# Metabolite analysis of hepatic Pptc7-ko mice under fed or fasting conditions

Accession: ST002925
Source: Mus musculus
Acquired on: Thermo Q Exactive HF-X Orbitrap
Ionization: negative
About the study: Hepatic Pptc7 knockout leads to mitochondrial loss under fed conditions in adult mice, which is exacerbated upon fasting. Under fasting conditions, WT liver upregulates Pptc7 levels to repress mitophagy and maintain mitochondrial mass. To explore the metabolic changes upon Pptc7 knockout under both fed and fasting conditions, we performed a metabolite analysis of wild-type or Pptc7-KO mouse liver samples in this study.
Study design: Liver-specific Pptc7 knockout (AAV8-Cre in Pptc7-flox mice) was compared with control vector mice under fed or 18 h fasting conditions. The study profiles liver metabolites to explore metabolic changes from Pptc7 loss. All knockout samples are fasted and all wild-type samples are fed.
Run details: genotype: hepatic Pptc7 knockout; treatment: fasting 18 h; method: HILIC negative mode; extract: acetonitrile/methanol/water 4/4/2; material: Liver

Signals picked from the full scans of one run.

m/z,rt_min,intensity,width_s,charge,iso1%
76.9689,18.38,1.2e6,18,-,-
316.9243,18.39,7.0e5,346,-,-
172.9176,18.40,6.1e5,7,-,-
124.0063,18.42,2.0e6,3,-,-
120.0373,18.43,1.3e6,12,-,-
116.9275,18.45,6.2e5,113,-,-
156.0041,18.46,4.9e6,540,-,-
96.9686,18.46,1.2e6,125,-,-
154.8756,18.52,3.0e6,19,-,-
140.9073,18.52,1.3e6,19,-,-
136.9349,18.53,7.3e5,48,-,-
136.9902,18.56,2.7e6,21,-,-
140.9851,18.56,1.3e6,2,-,-
230.1507,18.59,6.2e5,12,-,-
136.9902,18.65,2.7e6,16,-,-
154.9671,18.65,8.2e5,6,-,-
173.0001,18.65,7.2e5,18,-,-
172.9172,18.65,6.5e5,5,-,-
124.0064,18.69,3.5e6,2,-,-
128.0343,18.69,1.1e6,51,-,-
78.9580,18.69,9.2e5,2,-,-
76.9689,18.70,1.2e6,17,-,-
91.0291,18.74,1.1e6,15,-,-
103.0390,18.75,1.3e6,195,-,-
201.0248,18.76,2.6e6,347,-,-
124.0063,18.81,2.5e6,2,-,-
112.9845,18.81,6.9e5,104,-,-
172.9173,18.85,7.4e5,4,-,-
91.0291,18.94,1.1e6,25,-,-
136.9902,18.96,2.4e6,4,-,-
140.9852,18.96,1.4e6,12,-,-
120.0373,18.98,1.3e6,27,-,-
173.0003,19.04,6.8e5,6,-,-
136.9348,19.07,6.8e5,19,-,-
172.9165,19.09,7.6e5,23,-,-
76.9689,19.11,1.1e6,11,-,-
130.9563,19.12,1.1e6,488,-,-
136.9902,19.18,2.8e6,26,-,-
120.0373,19.18,1.2e6,9,-,-
91.0291,19.20,1.2e6,8,-,-
76.9689,19.20,9.6e5,6,-,-
134.0462,19.22,9.4e5,54,-,-
136.9349,19.26,6.1e5,6,-,-
88.9870,19.27,1.4e6,111,-,-
120.0373,19.27,1.2e6,9,-,-
155.0376,19.28,7.9e5,6,-,-
173.0005,19.31,6.3e5,9,-,-
154.9666,19.32,9.3e5,8,-,-
140.9852,19.33,1.5e6,14,-,-
124.0063,19.37,1.3e6,6,-,-
74.0237,19.37,6.8e5,130,-,-
88.0393,19.38,8.4e5,54,-,-
172.9980,19.40,7.6e5,43,-,-
91.0291,19.42,1.1e6,12,-,-
172.9138,19.42,7.0e5,39,-,-
140.9852,19.43,1.5e6,20,-,-
154.9647,19.43,9.2e5,5,-,-
120.0373,19.45,1.2e6,6,-,-
136.9348,19.47,6.3e5,9,-,-
136.9349,19.51,6.5e5,7,-,-
136.9902,19.52,2.6e6,36,-,-
120.0373,19.56,1.3e6,7,-,-
79.9563,19.58,2.1e6,2,-,-
90.0267,19.58,6.2e5,215,-,-
76.9689,19.59,1.1e6,31,-,-
91.0291,19.60,1.2e6,11,-,-
155.0356,19.60,1.0e6,35,-,-
232.6929,19.60,1.0e6,5,-,-
155.1246,19.67,1.6e6,26,-,-
173.1030,19.67,1.3e6,14,-,-
120.0373,19.71,1.2e6,5,-,-
155.0375,19.75,8.7e5,6,-,-
82.9531,19.76,3.9e6,68,-,-
124.0063,19.76,1.4e6,2,-,-
124.0063,19.79,1.7e6,2,-,-
88.9870,19.79,1.5e6,14,-,-
171.1018,19.79,8.9e5,386,-,-
120.0373,19.81,1.2e6,2,-,-
76.9689,19.81,1.0e6,5,-,-
140.9852,19.86,1.3e6,3,-,-
96.9686,19.93,8.8e5,69,-,-
140.9852,19.94,1.4e6,4,-,-
120.0373,19.98,1.3e6,24,-,-
88.9869,19.99,1.6e6,5,-,-
73.0284,20.00,1.0e6,255,-,-
76.9689,20.04,1.0e6,20,-,-
99.0053,20.04,9.6e5,267,-,-
155.0361,20.05,8.9e5,12,-,-
172.9991,20.05,7.0e5,6,-,-
88.9870,20.08,1.4e6,10,-,-
136.9902,20.11,2.4e6,11,-,-
155.0376,20.13,8.1e5,8,-,-
88.9870,20.24,1.5e6,4,-,-
75.0077,20.24,8.0e5,174,-,-
154.9663,20.32,9.5e5,10,-,-
136.9902,20.34,2.3e6,9,-,-
96.9765,20.36,9.6e5,376,-,-
143.0202,20.36,8.9e5,199,-,-
276.9313,20.37,6.4e5,312,-,-
76.9689,20.39,1.0e6,9,-,-
129.0547,20.39,6.5e5,28,-,-
140.9852,20.40,1.6e6,8,-,-
172.9165,20.40,7.2e5,9,-,-
154.9642,20.48,8.0e5,10,-,-
84.9501,20.50,1.5e6,20,-,-
120.0373,20.50,1.4e6,8,-,-
154.8754,20.51,3.1e6,3,-,-
155.1245,20.51,2.5e6,3,-,-
136.9902,20.51,2.4e6,10,-,-
172.8093,20.51,2.3e6,3,-,-
173.1029,20.51,1.8e6,3,-,-
140.9071,20.51,1.5e6,3,-,-
232.6933,20.51,1.3e6,3,-,-
141.1233,20.51,1.2e6,3,-,-
146.8494,20.51,7.1e5,3,-,-
155.1286,20.51,7.0e5,4,-,-
155.0374,20.52,8.4e5,6,-,-
140.9852,20.58,1.6e6,9,-,-
120.0372,20.58,1.2e6,5,-,-
154.9656,20.58,9.4e5,14,-,-
76.9689,20.58,8.5e5,5,-,-
115.0390,20.58,7.5e5,237,-,-
76.9688,20.62,9.1e5,3,-,-
120.0373,20.63,1.1e6,3,-,-
154.8752,20.64,2.4e6,6,-,-
172.8091,20.64,1.8e6,6,-,-
155.1245,20.64,1.8e6,7,-,-
88.9869,20.64,1.3e6,15,-,-
173.1029,20.64,1.3e6,11,-,-
140.9070,20.64,1.2e6,6,-,-
232.6930,20.64,1.0e6,6,-,-
141.1233,20.64,8.9e5,11,-,-
155.1286,20.64,6.4e5,6,-,-
235.9727,20.65,6.0e5,109,-,-
76.9688,20.69,9.8e5,5,-,-
120.0373,20.70,1.3e6,6,-,-
136.9902,20.71,2.2e6,4,-,-
134.0462,20.71,1.6e6,14,-,-
124.0063,20.71,7.3e5,14,-,-
140.9853,20.73,1.6e6,7,-,-
154.9657,20.73,8.8e5,6,-,-
76.9688,20.75,9.5e5,2,-,-
76.9688,20.78,8.9e5,7,-,-
82.9530,20.80,3.4e6,3,-,-
120.0372,20.80,1.1e6,6,-,-
136.9902,20.82,2.2e6,9,-,-
140.9851,20.82,1.3e6,3,-,-
88.0393,20.83,6.8e5,82,-,-
95.9791,20.85,1.6e6,28,-,-
140.9852,20.86,1.3e6,2,-,-
172.9166,20.86,6.3e5,10,-,-
155.0363,20.92,9.3e5,9,-,-
151.0603,20.94,7.3e5,233,-,-
136.9902,20.98,2.3e6,65,-,-
140.9853,20.98,1.4e6,5,-,-
154.9663,20.98,9.6e5,14,-,-
172.9164,20.98,6.4e5,6,-,-
84.9501,20.99,1.5e6,15,-,-
120.0373,20.99,1.4e6,9,-,-
155.0376,20.99,7.0e5,5,-,-
127.0002,21.03,1.1e6,436,-,-
120.0373,21.04,1.3e6,4,-,-
76.9689,21.04,1.1e6,11,-,-
154.9643,21.06,7.7e5,9,-,-
157.0859,21.06,6.3e5,325,-,-
140.9853,21.07,1.2e6,3,-,-
114.9352,21.07,7.5e5,7,-,-
155.0378,21.10,6.3e5,8,-,-
120.0373,21.13,1.1e6,5,-,-
116.0244,21.15,1.2e6,167,-,-
76.9689,21.15,1.1e6,34,-,-
114.9352,21.15,7.7e5,5,-,-
155.1281,21.15,6.6e5,5,-,-
154.9659,21.17,8.0e5,10,-,-
140.9853,21.18,1.2e6,6,-,-
123.9011,21.19,8.4e5,38,-,-
120.0373,21.26,1.1e6,4,-,-
155.0362,21.26,6.9e5,10,-,-
154.9641,21.28,6.1e5,3,-,-
114.9352,21.29,8.4e5,3,-,-
84.9501,21.31,1.6e6,17,-,-
120.0373,21.33,1.1e6,5,-,-
154.9658,21.33,7.1e5,12,-,-
172.8099,21.34,8.8e5,13,-,-
155.1282,21.34,6.8e5,14,-,-
114.9352,21.37,1.1e6,5,-,-
120.0373,21.38,1.1e6,22,-,-
114.9353,21.41,1.1e6,9,-,-
154.8759,21.44,1.7e6,13,-,-
140.9076,21.44,1.2e6,10,-,-
155.1243,21.44,1.1e6,12,-,-
141.1232,21.44,7.2e5,12,-,-
146.8496,21.44,6.3e5,10,-,-
73.0284,21.53,1.4e6,49,-,-
114.9353,21.61,1.1e6,8,-,-
123.9010,21.62,6.4e5,28,-,-
84.9501,21.67,1.6e6,22,-,-
167.9309,21.67,1.5e6,152,-,-
116.0244,21.68,1.4e6,23,-,-
128.0343,21.68,7.7e5,47,-,-
140.9853,21.69,7.4e5,4,-,-
124.0006,21.70,1.2e6,33,-,-
114.9353,21.70,1.1e6,11,-,-
76.9690,21.70,6.3e5,16,-,-
140.9076,21.72,7.2e5,2,-,-
96.0080,21.72,6.2e5,22,-,-
155.1242,21.73,6.9e5,14,-,-
154.8758,21.74,1.1e6,13,-,-
116.0244,21.79,1.4e6,11,-,-
120.0373,21.79,7.9e5,10,-,-
101.0598,21.82,6.1e5,28,-,-
84.9501,21.83,1.5e6,9,-,-
96.0080,21.83,6.6e5,4,-,-
98.9480,21.89,1.0e6,5,-,-
112.0506,21.91,8.9e5,33,-,-
114.9352,21.92,1.0e6,4,-,-
120.0372,21.92,6.5e5,4,-,-
197.9625,21.94,1.2e6,11,-,-
98.9480,21.96,1.3e6,4,-,-
160.9106,21.96,9.7e5,79,-,-
120.0373,21.97,7.4e5,5,-,-
194.9879,21.97,7.2e5,15,-,-
126.9040,21.98,1.2e6,17,-,-
96.0080,21.98,8.0e5,13,-,-
93.0084,22.00,9.3e5,8,-,-
374.2445,22.01,1.0e6,4,1,25
112.0505,22.01,8.5e5,2,-,-
158.9109,22.04,9.9e5,77,-,-
73.0284,22.05,3.1e6,43,-,-
116.0244,22.05,1.7e6,66,-,-
91.0291,22.05,1.6e6,98,-,-
146.8495,22.06,6.2e5,10,-,-
317.9018,22.07,9.2e5,4,-,-
76.9689,22.08,1.2e6,5,-,-
233.1527,22.09,1.5e6,4,-,-
293.2131,22.09,7.3e5,3,-,-
311.2541,22.09,7.0e5,4,-,-
286.9119,22.10,1.7e6,12,-,-
132.9533,22.10,6.6e5,17,-,-
208.9340,22.11,5.0e6,15,-,-
210.9311,22.11,2.1e6,13,-,-
235.9278,22.11,1.3e6,17,-,-
288.9087,22.11,7.5e5,12,-,-
136.9350,22.11,7.4e5,30,-,-
96.9764,22.11,6.5e5,5,-,-
140.9853,22.12,8.6e5,23,-,-
552.7668,22.12,8.3e5,11,-,-
412.8244,22.12,5.8e6,17,1,32
295.8871,22.12,3.8e6,22,1,15
336.8982,22.12,2.6e6,18,1,23
155.9460,22.12,1.5e6,57,-,-
296.8842,22.12,1.4e6,18,-,-
374.8621,22.12,9.0e5,12,-,-
433.8317,22.12,8.1e5,11,-,-
335.9022,22.12,6.7e5,13,-,-
486.8016,22.12,6.2e5,19,-,-
572.8051,22.13,5.7e6,24,1,37
508.8124,22.13,5.1e6,13,1,42
174.9539,22.13,4.7e6,56,-,-
512.8382,22.13,4.6e6,46,1,33
392.8506,22.13,4.5e6,46,1,26
452.8171,22.13,4.2e6,41,-,-
313.8975,22.13,4.2e6,21,1,13
470.8277,22.13,3.9e6,31,1,33
448.8458,22.13,2.9e6,17,1,43
214.9136,22.13,2.8e6,29,-,-
434.8063,22.13,2.7e6,40,-,-
490.8020,22.13,2.6e6,17,1,36
550.7690,22.13,2.2e6,13,-,-
196.9017,22.13,2.0e6,23,-,-
76.9690,22.13,1.6e6,18,-,-
276.8766,22.13,1.3e6,21,-,-
278.9301,22.13,8.2e5,23,-,-
236.9254,22.13,7.9e5,20,-,-
650.7283,22.13,6.3e5,8,-,-
494.8277,22.14,5.3e6,46,1,37
136.9902,22.14,2.5e6,8,-,-
124.0063,22.14,2.3e6,5,-,-
314.8945,22.14,1.5e6,21,-,-
512.7837,22.14,1.4e6,21,1,41
628.7462,22.14,1.0e6,10,1,37
275.9301,22.15,4.7e6,29,-,-
432.8319,22.15,3.0e6,17,-,-
130.9563,22.15,1.6e6,17,-,-
632.7722,22.15,1.3e6,22,1,38
236.9179,22.15,1.2e6,27,-,-
454.8140,22.15,1.1e6,22,-,-
530.7943,22.15,7.0e5,18,-,-
295.8950,22.15,6.6e5,18,-,-
155.0374,22.15,6.4e5,7,-,-
232.9917,22.16,1.4e6,6,-,-
233.1527,22.16,1.4e6,4,-,-
91.0291,22.17,1.1e6,7,-,-
311.9558,22.17,7.0e5,20,-,-
269.2121,22.17,6.5e5,63,-,-
235.9206,22.18,3.8e6,24,-,-
275.8794,22.18,1.7e6,19,-,-
354.8542,22.18,1.7e6,20,-,-
551.7689,22.18,1.1e6,10,-,-
371.9222,22.18,7.6e5,23,-,-
310.7980,22.18,6.1e5,6,-,-
453.8167,22.19,1.5e6,27,-,-
84.9501,22.19,3.8e6,9,-,-
156.9433,22.19,1.1e6,56,-,-
232.9881,22.20,1.2e6,19,-,-
155.0354,22.20,6.5e5,19,-,-
452.8718,22.21,1.1e6,41,-,-
457.2293,22.21,8.0e5,24,-,-
143.1068,22.21,6.2e5,53,-,-
136.9902,22.22,2.3e6,8,-,-
232.8567,22.22,1.1e6,12,-,-
128.0343,22.23,1.2e6,77,-,-
256.8686,22.23,7.3e5,17,-,-
75.0077,22.23,7.3e5,56,-,-
87.0077,22.24,1.1e6,46,-,-
129.0547,22.24,7.1e5,57,-,-
129.0911,22.26,6.9e5,42,-,-
84.9501,22.27,4.4e6,4,-,-
124.0006,22.27,2.2e6,31,-,-
101.0598,22.27,1.7e6,52,-,-
199.1697,22.28,2.9e6,99,-,-
124.0063,22.28,2.4e6,22,-,-
276.9303,22.28,9.7e5,24,-,-
379.2519,22.31,1.6e6,43,-,-
134.0462,22.31,1.1e6,62,-,-
590.7606,22.31,8.8e5,19,-,-
232.9927,22.31,7.1e5,5,-,-
351.2206,22.32,2.9e6,39,1,22
374.8398,22.32,1.2e6,55,1,30
333.8834,22.32,6.6e5,47,-,-
436.8037,22.32,6.3e5,25,-,-
514.8354,22.33,1.3e6,36,1,25
485.2824,22.33,9.8e5,47,-,-
281.2483,22.34,2.3e6,47,-,-
91.0291,22.34,1.1e6,4,-,-
394.8468,22.34,7.5e5,49,1,26
269.2485,22.34,7.0e5,44,-,-
241.2170,22.34,6.8e5,43,-,-
265.1475,22.34,6.3e5,17,-,-
311.0014,22.34,6.2e5,11,-,-
85.0033,22.35,1.5e6,19,-,-
233.1588,22.35,1.5e6,12,-,-
429.1976,22.35,9.1e5,34,1,34
311.2627,22.35,8.0e5,5,-,-
293.2214,22.35,7.9e5,5,-,-
155.1280,22.35,7.8e5,14,-,-
435.8059,22.35,7.3e5,24,-,-
279.2326,22.36,1.2e6,65,-,-
83.0240,22.36,6.8e5,51,-,-
112.0506,22.36,6.8e5,43,-,-
73.0284,22.37,3.1e6,3,1,6
227.2013,22.37,1.2e6,55,-,-
84.9501,22.38,4.0e6,14,-,-
162.9815,22.38,2.6e6,68,-,-
91.0290,22.38,1.1e6,2,-,-
137.9855,22.39,1.6e6,47,-,-
232.9918,22.40,8.1e5,8,-,-
157.1224,22.43,8.2e5,56,-,-
294.8949,22.44,1.4e6,5,-,-
155.1243,22.44,1.0e6,20,-,-
232.8602,22.44,8.4e5,16,-,-
311.2525,22.44,8.0e5,15,1,29
248.9730,22.45,3.1e6,54,-,-
233.1519,22.45,1.9e6,20,1,14
91.0291,22.45,9.6e5,3,-,-
293.2120,22.45,9.2e5,9,-,-
135.9700,22.47,2.9e6,44,-,-
76.9690,22.47,8.3e5,11,-,-
91.0291,22.49,1.0e6,3,-,-
73.0284,22.50,3.6e6,13,-,-
232.6941,22.50,3.1e6,12,-,-
154.8758,22.50,1.7e6,15,-,-
310.5469,22.50,1.5e6,15,-,-
292.5668,22.50,1.5e6,12,-,-
140.9074,22.50,9.9e5,20,-,-
146.8495,22.50,9.6e5,10,-,-
172.8096,22.50,7.1e5,12,-,-
253.2171,22.54,8.4e5,43,-,-
88.0393,22.55,7.2e5,109,-,-
85.0033,22.57,1.5e6,13,-,-
84.9501,22.58,4.3e6,4,-,-
672.7638,22.64,6.5e5,20,-,-
135.9700,22.65,3.2e6,16,-,-
294.8949,22.66,1.1e6,4,-,-
76.9690,22.68,7.0e5,21,-,-
314.8731,22.69,3.2e6,57,-,-
337.2358,22.69,1.4e6,42,-,-
232.9888,22.70,7.2e5,4,-,-
376.8903,22.72,1.1e6,43,-,-
162.9390,22.73,1.0e6,53,-,-
450.8344,22.73,7.3e5,58,1,25
114.9352,22.75,3.0e6,50,-,-
85.0033,22.75,1.8e6,9,-,-
117.9277,22.75,8.4e5,42,-,-
232.8600,22.75,6.6e5,15,-,-
84.9501,22.77,4.0e6,25,-,-
124.0006,22.77,3.6e6,30,-,-
73.0284,22.77,3.4e6,15,-,-
116.9334,22.77,1.4e6,48,-,-
91.0291,22.77,1.4e6,15,-,-
